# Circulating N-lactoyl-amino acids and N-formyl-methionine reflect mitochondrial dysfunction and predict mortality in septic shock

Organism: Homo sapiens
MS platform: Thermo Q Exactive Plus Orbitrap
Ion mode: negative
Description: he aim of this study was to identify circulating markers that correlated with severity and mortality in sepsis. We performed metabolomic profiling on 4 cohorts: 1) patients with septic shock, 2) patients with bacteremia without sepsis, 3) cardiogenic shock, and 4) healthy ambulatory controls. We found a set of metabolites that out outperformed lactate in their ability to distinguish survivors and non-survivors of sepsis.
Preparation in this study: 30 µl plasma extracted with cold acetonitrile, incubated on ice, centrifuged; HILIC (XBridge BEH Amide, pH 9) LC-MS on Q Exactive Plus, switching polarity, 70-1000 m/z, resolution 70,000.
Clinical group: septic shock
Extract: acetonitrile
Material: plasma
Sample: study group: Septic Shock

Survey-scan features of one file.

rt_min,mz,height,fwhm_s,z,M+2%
4.52,280.979,3.6e4,14,-,-
4.52,196.048,3.1e4,5,-,-
4.54,74.025,6.3e5,7,-,-
4.54,279.089,2.7e5,12,-,-
4.54,199.059,1.7e5,13,-,-
4.54,173.994,1.6e5,5,-,-
4.54,300.112,1.4e5,4,-,-
4.54,118.970,1.2e5,18,-,-
4.54,235.063,1.2e5,4,-,-
4.54,215.129,6.2e4,13,-,-
4.54,132.946,5.2e4,16,-,-
4.54,198.090,4.5e4,8,-,-
4.54,185.013,4.3e4,7,-,-
4.54,176.056,3.7e4,5,-,-
4.54,193.035,3.2e4,16,-,-
4.54,120.057,2.9e4,29,-,-
4.56,150.040,4.5e5,7,-,-
4.56,206.002,3.7e5,6,-,-
4.56,142.051,3.4e5,7,-,-
4.56,230.047,2.1e5,7,-,-
4.56,369.134,2.1e5,6,1,-
4.56,365.120,1.8e5,5,-,-
4.56,159.011,1.8e5,5,-,-
4.56,100.041,1.7e5,10,-,-
4.56,146.046,1.4e5,7,-,-
4.56,225.113,1.4e5,6,-,-
4.56,208.000,1.3e5,6,-,-
4.56,188.036,1.3e5,6,-,-
4.56,229.008,1.0e5,5,-,-
4.56,203.037,9.2e4,5,-,-
4.56,173.026,8.4e4,6,-,-
4.56,398.139,8.4e4,7,-,-
4.56,304.085,7.6e4,5,-,-
4.56,339.110,7.3e4,12,-,-
4.56,278.093,7.2e4,12,-,-
4.56,233.021,6.7e4,5,-,-
4.56,319.077,6.2e4,5,-,-
4.56,156.965,5.8e4,21,-,-
4.56,239.093,5.5e4,6,-,-
4.56,176.036,5.4e4,7,-,-
4.56,340.125,5.4e4,7,-,-
4.56,187.109,4.8e4,11,-,-
4.56,371.105,4.3e4,15,-,-
4.56,198.976,3.8e4,16,-,-
4.56,141.011,3.6e4,18,-,-
4.56,363.124,3.6e4,5,-,-
4.56,136.052,3.4e4,26,-,-
4.58,258.075,7.0e5,7,1,31
4.58,102.020,5.0e5,8,-,-
4.58,136.077,2.5e5,7,-,-
4.58,82.030,2.4e5,8,-,-
4.58,145.014,1.7e5,7,-,-
4.58,201.989,1.4e5,5,-,-
4.58,194.046,1.1e5,13,-,-
4.58,222.098,9.9e4,7,-,-
4.58,262.080,6.5e4,5,-,-
4.58,556.148,4.8e4,11,-,-
4.58,159.030,3.6e4,5,-,-
4.58,527.286,3.5e4,6,-,-
4.60,129.019,6.2e5,7,1,-
4.60,147.030,5.5e5,7,-,-
4.60,181.010,1.2e5,18,-,-
4.60,302.661,1.1e5,6,2,-
4.60,324.094,9.1e4,10,-,-
4.60,132.997,4.3e4,7,-,-
4.60,155.046,3.5e4,32,-,-
4.62,171.041,4.0e5,5,-,-
4.62,303.669,3.1e5,6,2,-
4.62,255.088,1.8e5,6,-,-
4.62,215.104,1.6e5,11,-,-
4.62,328.107,1.3e5,7,-,-
4.62,307.084,1.0e5,24,-,-
4.62,157.025,9.4e4,6,-,-
4.62,113.036,8.8e4,44,-,-
4.62,211.001,7.2e4,5,-,-
4.62,608.344,7.0e4,5,-,-
4.62,199.072,4.7e4,5,-,-
4.62,173.082,4.1e4,24,-,-
4.62,466.149,3.5e4,8,-,-
4.62,127.051,3.3e4,11,-,-
4.62,368.121,2.9e4,7,-,-
4.64,326.125,7.9e5,7,1,-
4.64,332.145,4.8e5,7,1,-
4.64,534.167,4.6e5,12,1,-
4.64,196.058,3.2e5,11,2,-
4.64,99.007,3.0e5,23,-,-
4.64,261.109,2.2e5,11,-,-
4.64,130.974,1.7e5,7,-,-
4.64,173.057,1.6e5,12,-,-
4.64,440.103,1.5e5,6,1,43
4.64,94.981,9.9e4,51,-,-
4.64,152.049,9.4e4,5,-,-
4.64,199.084,9.0e4,6,-,-
4.64,464.147,8.8e4,6,-,-
4.64,206.082,8.6e4,7,-,-
4.64,420.118,7.9e4,6,-,-
4.64,100.986,6.2e4,14,-,-
4.64,335.079,5.4e4,6,-,-
4.64,282.135,5.4e4,8,-,-
4.64,253.060,4.7e4,11,-,-
4.64,246.981,3.9e4,16,-,-
4.64,145.062,3.7e4,12,-,-
4.64,92.038,3.4e4,12,-,-
4.64,316.045,3.1e4,17,-,-
4.64,384.083,2.9e4,10,-,-
4.66,311.144,7.0e5,7,1,-
4.66,267.117,4.8e5,7,1,-
4.66,338.155,2.3e5,7,1,-
4.66,213.113,1.9e5,12,-,-
4.66,266.580,1.6e5,12,2,-
4.66,418.121,1.5e5,6,-,-
4.66,102.056,1.2e5,8,-,-
4.66,294.129,1.2e5,6,-,-
4.66,148.041,1.1e5,15,-,-
4.66,499.224,1.1e5,5,-,-
4.66,378.111,6.1e4,5,-,-
4.66,244.585,5.7e4,12,-,-
4.66,320.144,4.9e4,6,-,-
4.66,337.095,4.9e4,21,-,-
4.66,765.335,4.1e4,10,-,-
4.66,543.282,4.1e4,5,-,-
4.66,198.114,3.9e4,8,-,-
4.66,408.131,3.9e4,10,-,-
4.66,208.089,3.8e4,10,-,-
4.66,159.078,3.7e4,5,-,-
4.66,362.102,3.6e4,7,-,-
4.66,220.887,2.8e4,8,-,-
4.68,197.808,2.0e5,4,-,-
4.68,195.811,1.5e5,4,-,-
4.68,587.166,9.6e4,6,-,-
4.70,204.014,4.2e5,8,1,-
4.70,504.132,1.3e5,6,-,-
4.70,565.184,1.1e5,7,-,-
4.70,266.014,8.7e4,7,-,-
4.70,286.017,6.5e4,12,-,-
4.70,261.973,4.9e4,11,-,-
4.70,346.038,4.4e4,12,-,-
4.70,244.006,3.9e4,5,-,-
4.72,226.058,3.3e5,10,-,-
4.72,111.031,2.8e5,6,-,-
4.72,202.040,1.2e5,5,-,-
4.72,201.113,5.3e4,11,-,-
4.72,409.035,5.0e4,8,-,-
4.72,792.187,4.2e4,5,-,-
4.74,122.000,2.9e5,9,-,-
4.74,181.952,2.7e5,7,-,-
4.74,336.657,2.5e5,8,2,-
4.74,142.087,2.5e5,7,-,-
4.74,214.102,2.4e5,6,-,-
4.74,403.122,1.2e5,7,-,-
4.74,199.098,8.2e4,7,-,-
4.74,106.044,7.0e4,6,-,-
4.74,107.050,5.8e4,7,-,-
4.74,282.034,3.9e4,10,-,-
4.76,468.171,6.5e5,6,1,-
4.76,365.071,6.2e5,8,1,-
4.76,222.135,4.9e5,19,1,-
4.76,128.035,2.6e5,5,-,-
4.76,283.030,1.3e5,24,-,-
4.76,119.050,6.8e4,8,-,-
4.76,674.321,6.7e4,7,-,-
4.76,281.957,5.8e4,8,-,-
4.76,526.130,5.8e4,5,-,-
4.76,401.062,4.7e4,5,-,-
4.76,253.217,3.8e4,17,-,-
4.78,239.991,7.8e5,12,1,31
4.78,75.009,6.2e5,11,-,-
4.78,385.088,4.7e5,7,1,-
4.78,262.070,4.3e5,8,1,-
4.78,111.031,3.7e5,6,-,-
4.78,112.015,3.7e5,9,-,-
4.78,403.027,3.1e5,8,-,-
4.78,673.192,2.8e5,6,1,-
4.78,238.025,2.2e5,8,-,-
4.78,322.066,2.2e5,7,-,-
4.78,797.096,2.0e5,7,1,-
4.78,74.025,1.9e5,13,-,-
4.78,397.116,1.8e5,17,1,-
4.78,166.003,1.6e5,9,-,-
4.78,608.049,1.6e5,8,-,-
4.78,163.040,1.5e5,6,-,-
4.78,590.109,1.3e5,7,-,-
4.78,383.123,1.2e5,6,-,-
4.78,277.074,1.1e5,12,-,-
4.78,343.188,1.1e5,5,-,-
4.78,305.039,1.1e5,7,-,-
4.78,339.056,1.0e5,8,-,-
4.78,181.064,9.1e4,5,-,-
4.78,280.084,7.9e4,13,-,-
4.78,93.035,7.6e4,6,-,-
4.78,396.120,7.3e4,14,-,-
4.78,466.206,7.2e4,5,-,-
4.78,443.047,6.9e4,7,-,-
4.78,208.062,6.7e4,7,-,-
4.78,460.986,6.6e4,8,-,-
4.78,813.069,5.0e4,5,-,-
4.78,255.965,4.2e4,7,-,-
4.78,373.044,4.1e4,17,-,-
4.78,158.939,3.6e4,22,-,-
4.78,166.013,3.1e4,11,-,-
